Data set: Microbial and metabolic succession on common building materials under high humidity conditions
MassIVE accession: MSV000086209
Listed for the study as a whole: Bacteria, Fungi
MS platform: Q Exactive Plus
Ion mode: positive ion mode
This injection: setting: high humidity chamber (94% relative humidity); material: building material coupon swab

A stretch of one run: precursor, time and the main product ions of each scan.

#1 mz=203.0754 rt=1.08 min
mz	203.0759	175.0810	84.9601	129.0395	103.0241	161.0118	85.0138	193.0910	98.9756	131.0549	147.0497	145.0166	163.0273	176.0824	175.0449	149.0657	56.9655	145.0338	116.9857	185.0289	157.0704	179.0226	185.0650	157.0169	133.0168	117.9797	100.9910	99.9693
relative abundance	1.00	0.82	0.25	0.12	0.11	0.09	0.09	0.08	0.08	0.07	0.07	0.07	0.07	0.07	0.05	0.05	0.04	0.04	0.03	0.03	0.03	0.03	0.03	0.03	0.03	0.02	0.02	0.02

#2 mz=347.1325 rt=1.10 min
mz	214.9167	232.9272	250.9377	216.9495	84.9600	186.9224	251.0214	235.0079	269.0325	307.0479	204.9327	234.9600	198.9396	325.0573	158.9271	253.0182	225.0428	301.0974	329.0753	260.9562	233.9332	215.9212	218.9837	145.0178	222.9396	200.9710
relative abundance	1.00	0.90	0.18	0.15	0.13	0.13	0.11	0.09	0.09	0.08	0.08	0.07	0.06	0.06	0.04	0.03	0.03	0.03	0.03	0.02	0.02	0.02	0.02	0.02	0.01	0.01

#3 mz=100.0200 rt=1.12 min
mz	56.9655	79.0183	88.0234	70.0131	82.0141	61.0080	97.0290
relative abundance	1.00	0.49	0.22	0.18	0.09	0.02	0.02

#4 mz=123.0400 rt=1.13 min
mz	86.9930	68.9827	105.0033	79.0183	87.9936	56.9654	88.0234	82.0141	70.0130	100.0244	69.9834	106.0041	86.9563	84.9601
relative abundance	1.00	0.48	0.42	0.16	0.09	0.07	0.06	0.06	0.06	0.05	0.05	0.04	0.01	0.01

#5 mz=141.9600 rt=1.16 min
mz	82.0142	100.0245	83.0147	101.0252	88.9529	113.9637	84.0118	102.0220	118.0348	119.0188	56.9653	84.9600	60.9582	101.0086	130.0097	72.9378	119.0362	100.9912	56.9428	120.0324
relative abundance	1.00	0.88	0.23	0.19	0.15	0.12	0.12	0.11	0.09	0.05	0.04	0.04	0.03	0.03	0.03	0.02	0.01	0.01	0.01	0.01

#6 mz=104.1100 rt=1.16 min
mz	104.1070	68.9827	86.9930	60.0814	56.9655	58.0656	84.9600
relative abundance	1.00	0.35	0.33	0.12	0.02	0.01	0.01

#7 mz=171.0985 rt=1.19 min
mz	84.9601	130.0166	112.0063	88.9529	171.0987	131.0189	84.0118	102.0220	71.9524	148.0265	129.0202	112.9910	125.9860	88.9904	69.0702	149.0292	131.0017	70.9802	111.0099	102.9705	130.9662	109.9585	112.9783	106.9632	129.9799	103.0243	128.0213	56.9653
relative abundance	1.00	0.86	0.59	0.57	0.37	0.18	0.13	0.11	0.09	0.06	0.06	0.06	0.05	0.05	0.05	0.04	0.04	0.04	0.04	0.04	0.03	0.03	0.03	0.03	0.03	0.02	0.02	0.02

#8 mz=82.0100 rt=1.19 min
mz	71.0296	80.0348	58.9985	56.9655	62.0244
relative abundance	1.00	0.27	0.10	0.05	0.05

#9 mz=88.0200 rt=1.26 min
mz	56.9655	79.0183	88.0235	70.0131	84.9601
relative abundance	1.00	0.13	0.07	0.05	0.02

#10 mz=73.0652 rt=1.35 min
mz	56.9655	73.0653	55.0548	56.0501	51.7415
relative abundance	1.00	0.21	0.13	0.04	0.02

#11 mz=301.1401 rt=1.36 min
mz	301.1394	232.9274	214.9179	84.9604	236.9202	221.8538	245.0787	262.1613	218.9122	164.9205	120.0592	104.8538	98.8602	90.0240
relative abundance	1.00	0.42	0.36	0.08	0.06	0.06	0.06	0.06	0.06	0.06	0.05	0.04	0.04	0.04

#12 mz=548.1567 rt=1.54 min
mz	365.1035	206.0451	366.1075	205.0674	203.0520	146.9717	207.0480	367.1091	86.0966	194.0705	202.0594	265.0750
relative abundance	1.00	0.84	0.19	0.16	0.08	0.06	0.03	0.03	0.02	0.02	0.02	0.01

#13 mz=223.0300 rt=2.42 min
mz	149.0230	177.0543	223.0338	150.0263	115.0365
relative abundance	1.00	0.18	0.10	0.04	0.01

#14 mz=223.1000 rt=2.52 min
mz	149.0229	177.0541	150.0264	115.0364
relative abundance	1.00	0.17	0.05	0.02

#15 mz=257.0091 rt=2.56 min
mz	104.1070	200.9837	163.0755	182.9727	105.0338	206.8899	128.0704	66.0310
relative abundance	1.00	0.37	0.29	0.11	0.10	0.08	0.06	0.05

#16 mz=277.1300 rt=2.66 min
mz	157.0490	115.0390	98.9843	129.0180	133.0492	173.0204	158.0527	105.0182	139.0027	127.0391	114.0914	171.1380	111.0078	109.0284	274.2143	185.0445
relative abundance	1.00	0.20	0.19	0.19	0.11	0.07	0.05	0.05	0.04	0.02	0.02	0.02	0.01	0.01	0.01	0.01

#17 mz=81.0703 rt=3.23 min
mz	81.0702	79.0546	53.0392	56.9653	70.0937
relative abundance	1.00	0.69	0.11	0.05	0.05

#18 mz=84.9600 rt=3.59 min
mz	56.9654	84.9600	57.0340	67.0547	67.0170
relative abundance	1.00	0.19	0.13	0.12	0.12

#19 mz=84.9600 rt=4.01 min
mz	56.9655	84.9599	67.0547	57.0341
relative abundance	1.00	0.37	0.15	0.12

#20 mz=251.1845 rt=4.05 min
mz	149.0229	59.0499	120.0568	214.9174	177.0541	98.9843	201.1492	113.0966	105.0336	150.0260	168.9535	101.0595	159.0226	95.0859	148.1760	162.0989
relative abundance	1.00	0.23	0.16	0.11	0.05	0.04	0.04	0.04	0.04	0.04	0.03	0.03	0.03	0.03	0.03	0.03

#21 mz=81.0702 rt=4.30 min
mz	81.0703	79.0547	53.0392	66.0360
relative abundance	1.00	0.63	0.07	0.05

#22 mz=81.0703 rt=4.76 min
mz	81.0703	79.0547	56.9653	53.0392
relative abundance	1.00	0.58	0.07	0.06

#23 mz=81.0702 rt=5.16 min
mz	81.0702	79.0547	53.0393	56.9654
relative abundance	1.00	0.68	0.05	0.04

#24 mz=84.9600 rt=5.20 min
mz	56.9655	84.9602	57.0340	67.0549	67.0170
relative abundance	1.00	0.26	0.11	0.09	0.09

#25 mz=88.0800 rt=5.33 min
mz	56.9655	70.0656	72.0448	61.0289
relative abundance	1.00	0.42	0.14	0.09

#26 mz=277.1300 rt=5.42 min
mz	157.0491	129.0180	115.0390	133.0491	105.0186	114.0914	139.0026	158.0525	111.0078	171.1377
relative abundance	1.00	0.17	0.17	0.10	0.05	0.04	0.04	0.04	0.02	0.02

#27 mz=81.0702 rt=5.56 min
mz	81.0702	79.0546	53.0393
relative abundance	1.00	0.65	0.06

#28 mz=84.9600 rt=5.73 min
mz	56.9655	67.0547	84.9603	67.0170	57.0340
relative abundance	1.00	0.22	0.19	0.14	0.09

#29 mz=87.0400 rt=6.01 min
mz	56.9655	70.0657	59.0498	69.0340
relative abundance	1.00	0.50	0.50	0.10

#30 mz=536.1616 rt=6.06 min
mz	299.0604	149.0447	281.0517	167.0551	344.9748	73.0472	455.7575	185.9488	55.9265
relative abundance	1.00	0.50	0.35	0.15	0.12	0.12	0.11	0.08	0.06

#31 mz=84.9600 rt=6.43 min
mz	56.9654	84.9599	67.0171	72.9189	74.9858
relative abundance	1.00	0.18	0.11	0.07	0.07

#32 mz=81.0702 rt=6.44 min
mz	81.0703	79.0547
relative abundance	1.00	0.80

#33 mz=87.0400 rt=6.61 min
mz	56.9655	70.0657	59.0498	69.0340
relative abundance	1.00	0.49	0.47	0.26

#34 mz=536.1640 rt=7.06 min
mz	299.0603	281.0507	149.0446	344.9782	167.0562	300.0586	70.0658	291.6927	213.8085	73.0473	66.0805	50.0027
relative abundance	1.00	0.41	0.17	0.16	0.14	0.12	0.10	0.09	0.08	0.07	0.06	0.05

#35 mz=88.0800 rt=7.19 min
mz	70.0657	72.0448	56.9654	79.9524
relative abundance	1.00	0.92	0.75	0.17

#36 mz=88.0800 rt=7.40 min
mz	56.9653	70.0654	72.0447	57.9187
relative abundance	1.00	0.34	0.22	0.12

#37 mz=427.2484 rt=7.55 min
mz	196.1110	351.1825	225.1377	410.2194	354.1599	282.1145	324.1613	269.1073	136.0614	181.0887	352.1855	355.1588	184.0734	208.1116	325.1661	226.1419	283.1196	153.0056	52.0091
relative abundance	1.00	0.94	0.67	0.47	0.37	0.35	0.34	0.15	0.14	0.12	0.12	0.10	0.10	0.09	0.08	0.07	0.07	0.07	0.06

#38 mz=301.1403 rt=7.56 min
mz	301.1408	72.0815	114.0911	213.0948	159.0068	54.9889
relative abundance	1.00	0.31	0.31	0.25	0.20	0.16

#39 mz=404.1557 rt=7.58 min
mz	257.0834	207.1010	225.1115	258.0865	177.0322	189.0902	239.0731	162.0212	208.1050	179.0482	264.1051	157.0316	76.0221	226.1158	97.0286	259.0773	213.0939	173.0268	282.1165	190.0934	130.0496	144.0111	116.0167	57.0706	167.0695	265.1079	163.1111	161.0961
relative abundance	1.00	0.81	0.54	0.22	0.22	0.21	0.18	0.18	0.15	0.13	0.13	0.11	0.10	0.09	0.08	0.07	0.06	0.06	0.05	0.04	0.03	0.03	0.03	0.03	0.02	0.02	0.02	0.02

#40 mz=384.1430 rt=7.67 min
mz	384.1429	314.1611	305.2000	368.1115	315.1636	369.1188	306.2036	370.1178	148.8154	290.1759	190.2324	308.9164	203.0484
relative abundance	1.00	0.56	0.24	0.16	0.15	0.13	0.07	0.03	0.02	0.02	0.02	0.02	0.02

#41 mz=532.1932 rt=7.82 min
mz	257.0833	207.1009	225.1115	264.1047	231.0427	179.0479	177.0324	162.0215	439.1529	233.0584	258.0864	282.1157	239.0728	189.0901	259.0743	129.0658	213.0942	310.1104	76.0221	457.1622	198.0574	130.0496	173.0264	84.0447	144.0113	208.1052	355.0956	157.0320
relative abundance	1.00	0.52	0.36	0.22	0.17	0.16	0.16	0.15	0.11	0.10	0.09	0.08	0.07	0.07	0.07	0.07	0.06	0.06	0.06	0.05	0.05	0.05	0.04	0.04	0.04	0.04	0.04	0.03

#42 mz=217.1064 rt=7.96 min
mz	217.1049	155.0698	173.0803	69.0704	111.0439	111.1168	89.0600	101.0600	83.0495	198.1485	131.0016	129.0545	55.0549	199.0960	174.0849	67.0547	199.1502	119.0852	201.1119	177.0064	81.0702	95.0856	83.0858	109.1013	183.1007	149.0121	112.0477	129.0695
relative abundance	1.00	0.87	0.81	0.60	0.41	0.39	0.17	0.12	0.11	0.05	0.05	0.04	0.04	0.04	0.04	0.04	0.04	0.04	0.04	0.03	0.03	0.03	0.03	0.03	0.03	0.03	0.03	0.03

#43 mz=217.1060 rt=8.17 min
mz	217.1049	155.0699	173.0804	69.0704	111.1168	111.0440	109.1010	83.0496	101.0597	67.0548	199.1326	55.0550	89.0601	129.0546	199.0953	119.0856	156.0738	95.0857	137.0958	131.0016	83.0858	129.0698	195.0667	155.1063	107.0854	81.0703	149.0118	181.1229
relative abundance	1.00	0.75	0.67	0.49	0.36	0.34	0.23	0.16	0.11	0.11	0.11	0.10	0.06	0.06	0.05	0.05	0.05	0.05	0.04	0.04	0.04	0.04	0.04	0.04	0.04	0.03	0.03	0.03

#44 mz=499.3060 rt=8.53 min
mz	427.2484	185.1074	159.0914	428.2528	198.1146	306.3336	197.1075	161.0163	196.9034	257.8087	113.9350	72.9195
relative abundance	1.00	0.21	0.16	0.10	0.07	0.06	0.05	0.05	0.05	0.04	0.04	0.04

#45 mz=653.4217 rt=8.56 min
mz	181.1328	209.1278	322.2112	86.0968	185.1643	323.2154	294.2159	213.1602	215.1391	393.2831	210.1320	153.1380	592.6577	72.0810	63.8954	113.9368	202.0648	57.9454	52.0828
relative abundance	1.00	0.75	0.49	0.39	0.23	0.11	0.07	0.07	0.06	0.05	0.05	0.04	0.04	0.04	0.03	0.03	0.03	0.03	0.02

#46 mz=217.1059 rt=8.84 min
mz	217.1048	155.0699	173.0806	69.0704	111.0441	111.1170	83.0496	97.1014	129.0695	101.0597	55.0548	125.0962	89.0599	95.0857	81.0703	131.0018	107.0854	93.0703	129.0542	67.0548	83.0858	71.0858	199.0946	199.1119	131.0855	77.0061	73.0655	179.0863
relative abundance	1.00	0.62	0.55	0.36	0.31	0.20	0.12	0.09	0.07	0.07	0.07	0.07	0.07	0.04	0.03	0.03	0.03	0.03	0.03	0.02	0.02	0.02	0.02	0.02	0.02	0.02	0.02	0.02

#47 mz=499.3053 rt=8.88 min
mz	427.2490	428.2507	185.1072	159.0914	209.0447	198.1143	441.2645	486.1216	255.1487	318.0741	340.1773	135.1020	103.0515	113.9227	55.9784
relative abundance	1.00	0.22	0.20	0.15	0.14	0.07	0.06	0.04	0.04	0.04	0.03	0.03	0.03	0.03	0.02

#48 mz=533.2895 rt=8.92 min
mz	461.2325	119.0491	185.1069	462.2370	198.1150	197.1082	277.1329	475.2527	255.1499	381.1934	146.0572	130.0647	251.8018	183.0915	168.1104	184.0989	190.8985	192.0294	82.9349
relative abundance	1.00	0.50	0.31	0.24	0.13	0.13	0.12	0.06	0.05	0.05	0.05	0.04	0.04	0.03	0.03	0.03	0.03	0.03	0.02

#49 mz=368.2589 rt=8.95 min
mz	109.1011	287.2007	95.0858	307.2120	107.0858	257.2516	300.9182	176.1328	127.1120	181.0833	124.8392	69.0706
relative abundance	1.00	0.97	0.87	0.86	0.70	0.69	0.68	0.66	0.62	0.57	0.57	0.56

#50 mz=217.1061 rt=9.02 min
mz	217.1047	173.0804	155.0700	69.0705	111.0440	111.1167	149.0228	83.0493	89.0599	177.0538	205.0859	101.0600	85.0653	95.0857	109.1009	135.1010	155.1060	181.1227	118.8654	203.0900	113.9389	129.0701	199.0961	163.1480	129.0547	85.8990	55.0549
relative abundance	1.00	0.50	0.50	0.31	0.25	0.20	0.11	0.10	0.08	0.04	0.04	0.04	0.03	0.03	0.03	0.03	0.02	0.02	0.02	0.02	0.02	0.02	0.02	0.02	0.02	0.02	0.02

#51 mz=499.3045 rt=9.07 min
mz	427.2491	337.2716	185.1069	428.2502	457.2317	120.9662	159.0912	198.1144	245.2277	142.0869	197.1072	90.0262	109.9729	73.0554
relative abundance	1.00	0.26	0.20	0.18	0.07	0.07	0.06	0.05	0.05	0.05	0.04	0.04	0.04	0.04
